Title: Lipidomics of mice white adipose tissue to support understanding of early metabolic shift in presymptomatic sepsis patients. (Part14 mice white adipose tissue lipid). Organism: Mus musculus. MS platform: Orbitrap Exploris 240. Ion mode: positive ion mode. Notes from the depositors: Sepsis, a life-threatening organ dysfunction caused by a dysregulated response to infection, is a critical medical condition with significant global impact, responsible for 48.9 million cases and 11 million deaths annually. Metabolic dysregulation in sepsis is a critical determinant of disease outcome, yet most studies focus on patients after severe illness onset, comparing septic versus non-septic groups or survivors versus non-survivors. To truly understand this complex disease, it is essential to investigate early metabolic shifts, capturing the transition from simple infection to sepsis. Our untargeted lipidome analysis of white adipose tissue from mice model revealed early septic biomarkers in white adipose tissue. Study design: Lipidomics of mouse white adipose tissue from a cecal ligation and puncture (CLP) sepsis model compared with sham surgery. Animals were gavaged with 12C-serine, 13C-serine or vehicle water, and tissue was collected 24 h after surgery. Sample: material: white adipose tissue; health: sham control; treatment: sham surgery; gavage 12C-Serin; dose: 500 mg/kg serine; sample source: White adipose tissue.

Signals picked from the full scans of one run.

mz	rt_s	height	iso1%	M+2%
372.102	372	3.3e5	-	-
463.130	372	3.0e5	-	-
877.262	372	1.1e6	-	-
299.062	372	9.2e5	-	-
282.905	372	4.9e5	-	-
212.566	372	4.8e5	-	-
212.816	372	4.1e5	-	-
242.121	372	3.6e5	-	-
738.507	373	1.0e6	34	-
851.335	373	9.9e5	-	-
891.278	373	9.3e5	-	-
445.120	373	6.8e5	-	-
268.978	373	5.9e5	-	-
554.176	373	3.2e5	-	-
852.166	373	9.1e5	-	-
429.089	373	4.7e5	-	-
285.010	373	4.5e5	-	-
212.560	373	3.1e5	-	-
950.322	374	4.1e5	-	-
864.266	375	7.2e5	-	-
867.264	375	3.9e5	-	-
484.384	375	2.2e5	-	-
239.103	375	4.1e5	-	-
564.251	376	4.3e5	50	-
751.583	377	2.2e5	-	-
610.187	377	1.3e5	-	-
787.073	378	1.4e5	-	-
654.247	378	1.3e5	-	-
519.139	379	2.2e5	47	37
707.169	380	2.4e5	69	54
758.275	380	1.2e5	-	-
685.187	381	1.3e6	-	-
595.137	381	1.1e6	59	41
686.187	381	9.8e5	-	-
723.143	381	7.9e5	69	60
687.185	381	7.0e5	42	19
744.260	381	6.9e5	64	48
836.199	383	8.5e5	84	60
913.198	383	2.6e5	86	46
912.197	383	2.6e5	-	-
819.172	383	1.8e5	74	68
762.564	383	1.4e5	-	-
724.513	383	1.3e5	-	-
681.471	384	5.4e5	47	-
628.192	384	2.3e5	61	-
804.550	384	1.6e5	-	-
739.526	384	1.2e5	-	-
740.547	385	6.2e5	50	16
450.431	385	6.2e5	32	-
864.228	385	2.2e5	85	65
768.581	385	1.7e5	-	-
726.530	385	1.0e6	47	16
560.903	387	3.2e5	88	-
522.150	390	5.3e5	48	32
626.216	391	1.0e6	55	33
761.201	391	1.5e5	-	-
760.199	392	1.9e5	-	-
762.200	392	1.4e5	-	-
959.230	393	1.3e5	-	-
755.054	394	1.2e5	-	-
840.197	395	1.5e5	37	-
716.229	395	4.3e5	54	47
728.230	395	3.0e5	-	-
729.230	395	2.4e5	-	-
755.221	395	1.5e5	-	-
758.276	396	5.3e5	66	59
764.522	396	2.5e5	46	-
671.242	396	1.3e5	-	-
685.187	397	9.5e5	70	56
563.074	397	3.4e5	50	29
652.147	397	2.5e5	55	31
580.106	397	1.6e5	56	-
976.288	397	4.6e5	75	62
966.259	397	4.3e5	75	107
651.146	397	3.1e5	-	-
579.106	397	2.6e5	-	-
956.230	397	2.4e5	76	105
960.225	397	1.4e5	-	-
789.576	398	1.4e5	-	-
659.491	399	4.5e5	93	-
439.997	399	1.7e5	108	-
376.396	400	5.1e5	28	-
914.196	400	2.2e5	56	-
780.510	400	1.9e5	38	-
742.561	401	1.2e6	42	79
764.544	401	4.2e5	46	12
758.584	401	2.8e5	-	-
569.542	401	1.4e5	-	-
756.554	402	5.4e5	45	-
371.241	402	2.0e5	-	-
331.248	403	1.4e5	-	-
874.785	404	2.5e5	49	-
900.801	404	2.5e5	60	-
876.799	404	2.2e5	-	-
902.815	404	2.1e5	70	-
898.786	404	1.7e5	56	-
379.014	404	1.6e5	-	-
872.770	404	1.3e5	69	-
634.541	404	1.3e5	-	-
236.168	404	1.3e5	-	-
1001.270	404	1.2e5	93	57
371.264	405	2.9e5	51	-
764.522	406	2.5e5	47	22
1000.270	406	1.2e5	-	-
725.557	408	3.7e5	42	13
836.198	408	2.3e5	84	64
640.232	411	1.7e5	54	40
740.522	412	9.2e5	54	13
912.197	414	2.8e5	83	-
416.365	416	4.9e5	33	-
770.570	416	1.6e5	51	-
706.539	418	4.6e5	41	10
604.494	420	2.0e5	36	-
986.216	423	1.3e5	79	71
832.584	424	3.6e5	57	19
737.641	424	2.1e5	-	-
760.628	425	1.7e5	52	-
592.494	426	2.1e5	39	-
659.490	426	1.5e5	77	-
662.232	429	1.5e5	-	-
836.544	430	5.5e5	52	-
729.590	430	2.2e5	45	-
801.324	432	4.5e5	-	-
765.190	432	1.6e5	-	-
355.070	432	1.5e5	38	-
776.289	432	1.2e5	53	-
785.286	432	1.6e5	-	-
786.311	433	3.3e5	55	57
767.188	433	1.3e5	-	-
772.292	434	1.1e6	71	58
800.322	434	5.6e5	-	-
667.176	434	4.0e5	-	-
802.323	434	3.1e5	61	28
668.178	434	2.9e5	-	-
669.176	434	2.3e5	44	-
771.272	434	1.7e5	-	-
791.582	434	1.2e5	-	-
790.247	434	2.8e5	61	55
716.525	434	2.0e5	-	-
836.201	434	1.4e5	-	-
766.191	434	1.3e5	-	-
429.373	436	1.9e5	-	-
760.199	436	4.3e5	77	58
784.408	437	1.2e5	-	-
454.462	438	1.8e5	34	-
904.591	440	1.6e5	59	-
635.465	443	2.0e5	46	-
658.541	443	1.2e5	42	-
630.510	444	6.0e5	37	12
651.439	444	1.6e5	45	-
804.551	445	2.7e5	46	-
748.526	449	1.4e5	39	-
575.407	450	1.5e5	37	-
680.480	450	1.5e5	57	-
554.478	451	3.9e5	32	-
865.651	451	2.0e5	56	19
559.433	452	2.3e5	-	-
819.262	453	2.6e5	59	-
659.528	453	2.4e5	-	-
816.263	453	8.1e5	71	-
894.277	454	7.1e5	-	-
857.185	455	4.7e5	81	65
873.160	455	4.2e5	82	68
788.233	455	1.3e5	-	-
882.261	455	1.1e6	-	-
908.293	455	1.0e6	89	76
836.199	455	3.9e5	78	68
818.194	455	3.3e5	81	41
884.259	455	2.8e5	41	19
686.220	455	2.4e5	71	-
702.492	455	2.4e5	65	-
705.591	456	7.1e5	44	10
895.279	456	6.1e5	78	43
817.193	456	3.9e5	-	-
864.230	456	1.7e5	67	67
879.243	456	1.3e5	-	-
878.244	456	1.2e5	-	-
604.493	457	1.6e5	-	-
881.263	457	1.4e6	-	-
883.261	457	6.9e5	-	-
536.504	457	6.8e5	40	-
518.493	457	4.6e5	34	-
810.592	458	5.2e5	-	-
609.593	458	2.8e5	46	-
558.486	458	2.7e5	35	-
630.509	460	2.3e5	-	-
758.498	461	3.8e5	-	-
811.595	461	1.6e5	-	-
672.411	461	1.3e5	-	-
812.544	461	3.5e5	69	-
758.221	461	2.1e5	-	-
833.294	461	1.5e5	-	-
746.193	461	1.4e5	-	-
878.519	461	1.4e5	-	-
226.159	461	1.3e5	-	-
669.155	462	5.8e5	64	51
781.187	462	4.9e5	73	72
797.161	462	4.6e5	80	73
203.086	462	3.3e5	-	-
778.046	462	1.8e5	-	-
769.560	462	1.6e5	-	-
978.497	462	1.3e5	-	-
818.279	463	7.2e5	78	61
796.525	463	5.8e5	48	-
759.501	463	2.6e5	-	-
848.542	463	2.3e5	68	-
942.525	463	1.9e5	-	-
239.149	463	1.8e5	-	-
564.359	463	1.7e5	-	-
350.254	463	1.7e5	-	-
936.567	463	1.6e5	-	-
985.531	463	1.4e5	-	-
522.204	463	1.4e5	-	-
834.296	463	1.3e5	-	-
745.546	463	1.2e5	-	-
828.106	463	1.2e5	-	-
917.543	463	3.5e5	36	-
398.762	463	2.8e5	50	-
832.294	463	2.2e5	-	-
245.100	463	1.2e5	-	-
842.522	464	5.8e5	55	20
910.511	464	3.5e5	30	-
832.499	464	1.8e5	-	-
914.530	464	1.6e5	-	-
790.248	464	1.3e5	159	-
597.224	464	1.2e5	-	-
803.249	464	1.2e5	-	-
371.240	465	1.7e5	-	-
572.436	465	1.4e5	-	-
770.064	465	1.4e5	-	-
630.194	466	1.4e5	-	-
690.506	468	3.5e5	-	-
608.526	470	1.4e5	48	-
580.494	471	4.0e5	40	-
445.367	471	3.1e5	-	-
601.422	471	1.4e5	61	-
585.449	472	2.0e5	47	-
868.538	472	1.6e5	61	-
729.267	473	2.6e5	-	-
801.081	473	1.6e5	94	-
534.390	473	1.6e5	85	-
788.597	473	1.2e5	-	-
728.267	474	3.4e5	-	-
730.265	474	2.0e5	37	-
686.220	474	1.3e5	-	-
806.567	474	6.4e5	53	-
488.434	474	5.8e5	-	-
717.590	474	1.6e5	49	-
566.457	475	4.4e5	36	-
468.336	475	4.3e5	38	-
852.234	475	3.3e5	71	56
452.363	476	1.2e6	30	7
503.470	476	2.1e5	43	-
908.295	476	1.5e5	-	-
784.490	476	2.5e5	47	-
489.433	476	2.4e5	38	-
880.261	476	1.6e5	89	75
834.600	477	2.0e5	-	-
788.543	477	1.9e5	58	-
909.296	477	1.4e5	79	-
594.487	477	1.2e5	-	-
640.587	479	2.5e5	40	-
762.504	479	1.6e5	-	-
784.661	479	1.2e5	-	-
440.358	481	1.5e5	-	-
703.215	482	2.0e5	-	-
344.228	482	1.7e5	-	-
424.363	482	1.6e5	-	-
660.489	482	1.2e5	-	-
649.477	483	1.2e5	-	-
720.554	484	3.8e5	-	-
432.280	484	2.8e5	-	-
227.175	484	1.4e5	-	-
220.934	484	1.3e5	-	-
702.213	484	3.5e5	-	-
476.306	484	2.2e5	-	-
396.332	484	1.8e5	-	-
792.591	485	5.2e5	-	-
285.010	485	4.0e5	-	-
958.297	485	3.7e5	-	-
288.922	485	3.4e5	-	-
1025.340	485	2.9e5	-	-
231.321	485	2.4e5	-	-
815.215	486	5.6e5	66	-
203.081	486	5.1e5	-	-
445.120	486	4.3e5	-	-
231.071	486	2.6e5	-	-
228.105	486	2.2e5	-	-
629.195	486	2.1e5	-	-
835.224	486	3.6e5	-	-
804.488	486	3.0e5	-	-
429.089	486	2.9e5	-	-
308.025	486	2.7e5	-	-
231.064	486	2.5e5	-	-
879.284	486	2.4e5	-	-
281.051	486	1.9e5	-	-
890.232	487	1.2e6	64	37
925.393	487	1.0e6	91	-
355.070	487	1.0e6	29	20
925.173	487	9.2e5	90	-
889.232	487	9.2e5	-	-
743.174	487	8.4e5	-	-
299.061	487	6.7e5	-	-
744.175	487	6.7e5	68	-
951.281	487	6.6e5	-	-
940.285	487	5.1e5	-	-
939.287	487	5.0e5	-	-
268.978	487	4.9e5	-	-
223.064	487	4.9e5	-	-
970.316	487	4.7e5	-	-
854.247	487	4.5e5	-	-
938.286	487	4.3e5	-	-
925.114	487	3.8e5	-	-
793.592	487	3.2e5	-	-
227.451	487	2.9e5	-	-
570.457	487	2.8e5	-	-
909.246	487	2.4e5	-	-
231.570	487	2.1e5	-	-
231.314	487	1.9e5	-	-
965.297	488	8.0e5	-	-
359.028	488	6.7e5	-	-
817.213	488	4.3e5	-	-
653.125	488	4.0e5	56	-
1024.342	488	3.2e5	-	-
283.175	488	2.3e5	-	-
231.564	488	2.2e5	-	-
752.564	488	2.1e5	-	-
616.463	488	2.0e5	-	-
360.029	488	2.8e5	-	-
528.410	488	2.3e5	-	-
203.086	489	1.0e6	-	-
878.283	489	3.6e5	-	-
834.225	489	3.1e5	-	-
1026.341	490	3.0e5	-	-
833.225	490	2.9e5	-	-
596.223	490	2.4e5	-	-
225.043	490	2.3e5	-	-
227.449	490	1.9e5	-	-
558.421	490	1.6e5	-	-
373.098	490	2.0e5	-	-
746.259	490	1.8e5	-	-
222.112	491	2.7e5	-	-
521.328	491	1.8e5	-	-
788.520	491	1.7e5	-	-
555.177	492	1.6e5	-	-
820.192	493	2.3e5	-	-
601.423	493	2.2e5	44	-
744.453	493	1.6e5	-	-
809.588	493	2.5e5	-	-
361.366	493	1.5e5	-	-
394.353	493	1.4e5	-	-
513.322	493	1.3e5	-	-
980.585	493	1.2e5	69	-
895.279	494	1.0e6	80	42
894.278	494	9.5e5	-	-
857.185	494	8.2e5	74	59
873.159	494	7.1e5	74	59
817.193	494	5.4e5	74	70
580.494	494	4.8e5	48	-
837.566	494	3.1e5	60	-
585.449	494	2.9e5	52	-
791.568	494	2.5e5	-	-
565.355	494	1.8e5	-	-
720.874	494	1.5e5	-	-
746.153	494	1.2e5	-	-
754.528	494	1.2e5	-	-
893.254	495	1.7e5	-	-
469.296	495	1.3e5	-	-
745.260	495	1.3e5	-	-
775.595	495	1.3e6	42	10
650.479	495	6.2e5	32	-
866.246	495	1.5e5	-	-
701.524	495	1.4e5	-	-
396.284	495	1.3e5	-	-
905.554	495	1.3e5	-	-
912.586	495	1.3e5	-	-
843.583	495	1.2e5	-	-
371.240	496	1.6e5	-	-
745.155	496	1.3e5	-	-
810.601	497	8.7e5	47	15
751.601	497	1.4e5	-	-
335.279	497	1.2e5	-	-
806.567	497	1.9e5	-	-
1164.137	498	1.9e5	81	109
649.476	499	1.3e6	-	-
738.504	499	3.6e5	58	-
746.570	499	3.1e5	43	-
787.595	499	2.1e5	-	-
741.195	499	1.8e5	-	-
742.196	499	1.5e5	-	-
1222.198	499	1.2e5	-	-
776.232	501	6.6e5	70	58
766.575	501	6.5e5	48	18
804.265	501	2.0e5	77	79
743.195	501	1.2e5	-	-
1104.170	501	1.2e5	93	80
910.218	504	2.6e5	83	86
770.510	504	1.5e5	-	-
700.235	506	5.0e5	66	32
611.465	511	1.2e6	46	10
